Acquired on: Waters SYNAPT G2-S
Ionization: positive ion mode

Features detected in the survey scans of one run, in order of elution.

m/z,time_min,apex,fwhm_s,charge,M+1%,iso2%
935.613,6.22,1.5e3,7,-,-,-
1166.138,6.23,6.3e3,5,-,-,-
1170.883,6.23,3.7e3,6,-,-,-
344.153,6.23,1.5e3,7,-,-,-
982.222,6.25,2.6e3,21,-,-,-
1169.634,6.25,2.2e3,12,-,-,-
1169.506,6.25,2.2e3,6,-,-,-
984.904,6.27,7.5e3,6,1,71,-
1039.343,6.27,7.0e3,10,3,181,-
982.276,6.27,4.8e3,12,-,-,-
1040.389,6.30,7.0e3,7,-,-,-
1166.632,6.30,5.4e3,8,-,-,-
1181.643,6.32,3.0e3,11,-,-,-
933.213,6.34,6.4e3,5,-,-,-
985.427,6.34,6.3e3,4,-,-,-
1166.271,6.34,6.2e3,4,-,-,-
1166.013,6.34,6.0e3,8,-,-,-
935.557,6.34,6.0e3,5,-,-,-
1166.082,6.34,5.3e3,6,2,125,-
1101.714,6.34,5.2e3,11,-,-,-
1039.187,6.34,1.5e3,8,-,-,-
1050.734,6.35,7.2e3,5,-,-,-
1050.465,6.35,5.6e3,5,-,-,-
1100.837,6.35,4.0e3,7,-,-,-
1111.960,6.35,3.7e3,8,-,-,-
1040.677,6.37,2.6e3,17,-,-,-
1181.582,6.37,2.1e3,35,-,-,-
1170.763,6.37,1.8e3,19,-,-,-
1050.626,6.39,6.9e3,6,-,-,-
984.965,6.39,1.7e3,8,-,-,-
985.381,6.39,1.7e3,8,-,-,-
1050.514,6.39,1.6e3,7,-,-,-
1116.157,6.40,7.2e3,4,-,-,-
237.148,6.40,3.0e3,6,-,-,-
982.067,6.40,1.7e3,12,-,-,-
1097.424,6.42,1.5e3,15,-,-,-
1100.955,6.42,1.3e3,9,-,-,-
985.560,6.46,7.4e3,9,-,-,-
982.328,6.46,7.0e3,6,-,-,-
984.801,6.46,6.8e3,7,-,-,-
985.645,6.46,6.3e3,6,-,-,-
982.167,6.46,4.2e3,6,-,-,-
1169.007,6.46,1.7e3,10,-,-,-
1169.763,6.46,1.7e3,11,-,-,-
1166.648,6.46,1.2e3,11,-,-,-
1100.185,6.46,1.2e3,20,-,-,-
1112.376,6.48,2.6e3,7,-,-,-
1112.486,6.48,2.4e3,10,-,-,-
1169.701,6.48,1.7e3,8,-,-,-
1100.299,6.50,2.1e3,14,-,-,-
936.309,6.50,1.1e3,8,-,-,-
1036.733,6.52,3.2e3,10,-,-,-
1036.566,6.52,2.3e3,13,-,-,-
985.850,6.52,1.9e3,10,-,-,-
1169.827,6.52,1.7e3,14,-,-,-
1166.076,6.54,7.4e3,4,-,-,-
1097.964,6.54,5.2e3,4,-,-,-
1101.729,6.54,4.7e3,5,-,-,-
1169.197,6.54,4.7e3,8,-,-,-
1074.048,6.54,3.4e3,6,-,-,-
984.907,6.54,1.8e3,10,-,-,-
933.109,6.54,1.3e3,11,-,-,-
1037.022,6.54,1.3e3,27,-,-,-
1039.787,6.55,7.4e3,4,-,-,-
1170.705,6.55,6.6e3,5,-,-,-
1168.954,6.55,6.1e3,5,1,95,-
1040.342,6.55,5.5e3,16,-,-,-
1043.285,6.55,3.4e3,9,-,-,-
984.692,6.55,2.5e3,18,-,-,-
985.752,6.55,2.1e3,8,-,-,-
985.431,6.57,7.0e3,8,-,-,-
984.801,6.57,5.1e3,4,-,-,-
1098.007,6.57,2.2e3,13,-,-,-
1100.311,6.57,1.9e3,6,-,-,-
1112.555,6.57,1.8e3,5,-,-,-
1112.080,6.57,1.2e3,19,-,-,-
1166.390,6.59,2.3e3,16,-,-,-
1101.949,6.59,1.5e3,14,-,-,-
1166.699,6.60,7.5e3,5,-,-,-
1169.072,6.60,5.9e3,4,-,-,-
984.959,6.60,2.6e3,8,-,-,-
1112.316,6.60,1.7e3,18,-,-,-
1166.455,6.62,2.0e3,22,-,-,-
1039.518,6.62,1.7e3,20,-,-,-
1036.631,6.62,1.3e3,5,-,-,-
936.460,6.62,1.2e3,10,-,-,-
1168.882,6.62,1.1e3,5,-,-,-
1101.662,6.64,2.7e3,9,-,-,-
1097.898,6.64,2.7e3,12,-,-,-
1100.602,6.64,2.1e3,13,-,-,-
1040.788,6.64,1.5e3,5,-,-,-
1040.064,6.64,1.3e3,11,-,-,-
985.057,6.64,1.0e3,12,-,-,-
1170.518,6.66,6.0e3,5,-,-,-
1181.655,6.66,4.6e3,5,-,-,-
1101.127,6.66,1.3e3,15,-,-,-
1100.957,6.66,1.1e3,7,-,-,-
982.123,6.66,1.1e3,13,-,-,-
1170.639,6.67,5.0e3,6,-,-,-
1097.544,6.67,2.1e3,9,-,-,-
1040.358,6.67,1.9e3,9,-,-,-
1101.181,6.67,1.8e3,8,-,-,-
1112.197,6.67,1.5e3,15,-,-,-
1181.832,6.69,7.2e3,8,-,-,-
1169.322,6.69,6.2e3,5,-,-,-
1169.562,6.69,6.1e3,7,-,-,-
1170.369,6.69,5.7e3,10,-,-,-
1169.266,6.69,4.6e3,8,-,-,-
1112.254,6.69,1.8e3,15,-,-,-
1112.431,6.69,1.5e3,23,-,-,-
1111.966,6.69,1.1e3,8,-,-,-
1050.616,6.71,7.4e3,4,-,-,-
982.275,6.71,2.2e3,6,-,-,-
1097.952,6.71,1.8e3,12,-,-,-
985.696,6.72,2.0e3,22,-,-,-
1100.843,6.72,1.9e3,11,-,-,-
219.138,6.72,1.4e3,11,-,-,-
1107.316,6.72,1.0e3,10,-,-,-
1050.687,6.75,1.8e3,7,-,-,-
250.178,6.75,1.7e3,6,-,-,-
1112.546,6.75,1.4e3,14,-,-,-
1101.321,6.75,1.2e3,11,-,-,-
1169.465,6.75,1.1e3,8,-,-,-
237.149,6.75,9.8e2,13,-,-,-
1182.029,6.75,7.5e2,7,-,-,-
1097.969,6.77,1.3e3,11,-,-,-
1050.578,6.77,9.1e2,17,-,-,-
1170.885,6.77,6.9e2,11,-,-,-
1040.129,6.79,5.9e3,7,-,-,-
1097.596,6.79,1.9e3,13,-,-,-
1097.548,6.80,1.2e3,13,-,-,-
1169.760,6.80,1.1e3,7,-,-,-
1170.461,6.82,2.1e3,11,-,-,-
1166.579,6.82,1.2e3,13,-,-,-
1181.949,6.82,7.2e2,7,-,-,-
1170.574,6.84,1.9e3,15,-,-,-
1101.252,6.84,1.5e3,7,-,-,-
1100.731,6.84,1.2e3,9,-,-,-
1166.152,6.84,1.0e3,7,-,-,-
1050.460,6.84,8.7e2,13,-,-,-
439.231,6.84,7.3e2,5,-,-,-
1170.275,6.86,2.1e3,11,-,-,-
1097.425,6.86,1.3e3,10,-,-,-
1040.176,6.86,1.2e3,7,2,74,-
1100.950,6.86,8.1e2,5,-,-,-
1178.518,6.86,7.8e2,7,-,-,-
1040.082,6.86,7.4e2,5,-,-,-
1166.511,6.87,1.5e3,8,-,-,-
1169.078,6.87,1.1e3,11,2,81,-
1169.815,6.87,1.1e3,6,-,-,-
332.153,6.89,1.5e3,7,-,-,-
936.511,6.89,8.7e2,8,-,-,-
1170.648,6.89,8.5e2,22,-,-,-
984.756,6.89,7.7e2,14,-,-,-
1112.439,6.89,6.5e2,16,-,-,-
1037.072,6.89,5.2e2,5,-,-,-
1101.067,6.91,7.7e2,6,-,-,-
1100.360,6.92,8.2e2,21,-,-,-
1039.339,6.94,9.9e2,12,-,-,-
1098.068,6.94,7.6e2,6,-,-,-
1169.317,6.96,9.3e2,16,-,-,-
1181.449,6.99,6.2e2,9,2,145,-
1039.181,7.02,1.9e3,11,-,-,-
1170.327,7.02,1.1e3,10,-,-,-
1170.084,7.02,9.1e2,15,-,-,-
985.802,7.02,8.3e2,9,-,-,-
1097.420,7.02,6.5e2,13,-,-,-
1101.591,7.02,6.0e2,6,-,-,-
308.208,7.04,6.2e2,13,-,-,-
1040.364,7.06,9.3e2,12,-,-,-
1097.825,7.06,9.0e2,11,-,-,-
1040.229,7.06,8.5e2,9,-,-,-
985.642,7.07,8.9e2,12,-,-,-
1181.835,7.07,4.9e2,7,-,-,-
1101.376,7.11,5.4e2,9,-,-,-
1039.457,7.11,4.9e2,5,-,-,-
1181.767,7.12,6.5e2,7,-,-,-
323.183,7.12,4.0e2,7,-,-,-
1169.572,7.14,7.7e2,5,-,-,-
1169.196,7.14,5.6e2,8,-,-,-
179.143,7.18,4.0e3,8,1,15,-
368.151,7.18,2.2e3,8,-,-,-
384.117,7.18,1.9e3,7,-,-,-
221.155,7.18,4.2e2,7,-,-,-
398.240,7.19,1.4e3,3,-,-,-
390.132,7.19,8.3e2,7,-,-,-
423.235,7.21,9.8e2,7,-,-,-
444.146,7.21,5.3e2,7,-,-,-
1100.590,7.21,4.3e2,7,-,-,-
1101.539,7.21,3.6e2,11,-,-,-
406.106,7.21,3.6e2,5,-,-,-
336.251,7.23,8.8e2,6,-,-,-
1182.021,7.24,5.0e2,12,-,-,-
219.138,7.29,4.3e2,8,-,-,-
293.172,7.29,4.0e2,12,-,-,-
336.252,7.34,1.1e3,7,-,-,-
352.227,7.34,3.9e2,7,-,-,-
338.267,7.36,1.9e3,6,-,-,-
336.250,7.38,1.0e3,12,-,-,-
351.258,7.39,3.9e2,16,-,-,-
